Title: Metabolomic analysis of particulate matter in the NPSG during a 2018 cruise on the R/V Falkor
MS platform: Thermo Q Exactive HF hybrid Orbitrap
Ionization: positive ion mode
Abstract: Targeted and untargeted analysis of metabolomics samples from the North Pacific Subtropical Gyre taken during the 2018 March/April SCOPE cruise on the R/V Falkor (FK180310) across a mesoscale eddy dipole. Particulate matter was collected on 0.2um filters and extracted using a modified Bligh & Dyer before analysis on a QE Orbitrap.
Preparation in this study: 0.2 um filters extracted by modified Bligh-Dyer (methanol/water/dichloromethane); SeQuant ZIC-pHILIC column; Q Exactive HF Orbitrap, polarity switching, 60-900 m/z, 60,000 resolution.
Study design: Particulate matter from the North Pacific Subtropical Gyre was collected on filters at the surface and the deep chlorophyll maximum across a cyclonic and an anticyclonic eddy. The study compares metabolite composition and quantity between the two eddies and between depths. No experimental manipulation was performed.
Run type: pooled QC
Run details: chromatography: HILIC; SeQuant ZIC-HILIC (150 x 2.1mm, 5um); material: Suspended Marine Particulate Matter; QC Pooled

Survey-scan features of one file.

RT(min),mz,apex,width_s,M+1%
2.49,448.254,4.3e4,6,-
2.50,410.275,5.5e4,32,-
2.50,118.123,5.3e4,13,-
2.50,385.221,4.2e4,12,-
2.53,548.866,4.9e4,11,-
2.53,221.117,4.6e4,21,-
2.55,424.865,7.0e4,60,-
2.55,96.089,4.9e4,6,-
2.56,79.022,1.1e5,23,-
2.58,239.175,2.3e5,29,-
2.58,168.096,9.1e4,18,-
2.58,486.839,5.7e4,43,-
2.58,367.173,5.2e4,29,-
2.58,351.221,4.4e4,7,-
2.58,259.118,4.2e4,5,-
2.58,276.217,4.1e4,7,-
2.59,97.040,1.3e5,22,-
2.62,96.045,6.0e4,38,-
2.62,319.195,5.6e4,27,-
2.62,167.093,4.5e4,20,-
2.62,84.081,4.2e4,11,-
2.62,71.050,3.8e4,8,-
2.64,434.275,5.9e4,42,-
2.64,288.217,5.7e4,41,-
2.64,183.113,5.4e4,7,-
2.64,101.071,4.9e4,8,-
2.64,381.189,4.9e4,15,-
2.64,265.143,4.6e4,7,-
2.64,198.113,4.5e4,12,-
2.64,321.211,4.1e4,19,-
2.67,112.051,5.6e4,35,-
2.67,143.107,4.8e4,10,-
2.67,184.097,4.4e4,14,-
2.67,184.920,4.4e4,15,-
2.69,175.039,2.9e5,18,-
2.69,275.149,5.4e4,33,-
2.69,307.195,4.8e4,11,-
2.69,244.191,4.7e4,11,-
2.69,173.117,4.2e4,18,-
2.70,131.075,7.0e4,17,-
2.70,191.107,6.6e4,19,-
2.70,335.978,6.1e4,41,-
2.70,167.118,5.2e4,18,-
2.70,160.097,5.1e4,47,-
2.70,294.155,4.7e4,19,-
2.70,172.116,4.4e4,8,-
2.70,83.086,3.9e4,9,-
2.72,335.190,5.1e4,39,-
2.72,99.092,4.6e4,13,-
2.73,448.291,6.6e4,21,-
2.73,127.112,6.5e4,50,-
2.73,397.184,5.6e4,8,-
2.73,119.069,5.6e4,22,-
2.73,268.154,5.5e4,18,-
2.75,126.092,4.7e4,18,-
2.76,330.227,5.7e4,43,-
2.76,207.102,5.7e4,83,-
2.79,331.175,6.2e4,6,-
2.79,357.968,5.1e4,6,-
2.81,188.128,2.8e5,64,-
2.81,183.113,5.7e4,29,-
2.81,247.167,5.1e4,13,-
2.81,363.221,4.8e4,16,-
2.82,383.400,5.9e4,12,-
2.82,235.921,5.2e4,32,-
2.82,273.170,4.7e4,32,-
2.82,235.133,4.5e4,5,-
2.82,96.089,4.3e4,17,-
2.84,233.186,5.8e4,21,-
2.85,142.123,1.1e5,46,-
2.85,334.944,6.7e4,61,-
2.85,295.190,5.5e4,43,-
2.85,381.231,4.8e4,13,-
2.85,137.107,4.8e4,19,-
2.87,124.112,8.3e4,45,-
2.87,96.958,4.7e4,12,-
2.87,167.118,4.4e4,7,-
2.88,159.117,5.4e4,15,-
2.88,339.179,5.2e4,16,-
2.88,410.275,5.1e4,19,-
2.91,228.131,6.2e4,39,-
2.91,87.056,6.1e4,19,-
2.91,227.090,4.8e4,15,-
2.91,268.155,4.7e4,6,-
2.93,136.062,9.1e4,16,-
2.93,434.275,6.3e4,21,-
2.93,323.147,5.9e4,22,-
2.93,229.107,5.8e4,95,-
2.93,397.184,5.7e4,6,-
2.93,294.154,5.2e4,5,-
2.93,331.175,4.7e4,10,-
2.95,252.109,2.7e5,20,-
2.99,398.994,8.2e4,77,-
2.99,237.911,7.9e4,21,-
2.99,149.014,7.7e4,58,-
2.99,121.966,7.0e4,11,-
2.99,319.195,6.0e4,13,-
2.99,202.108,4.9e4,28,-
2.99,161.132,4.5e4,7,-
3.01,128.071,7.7e4,252,-
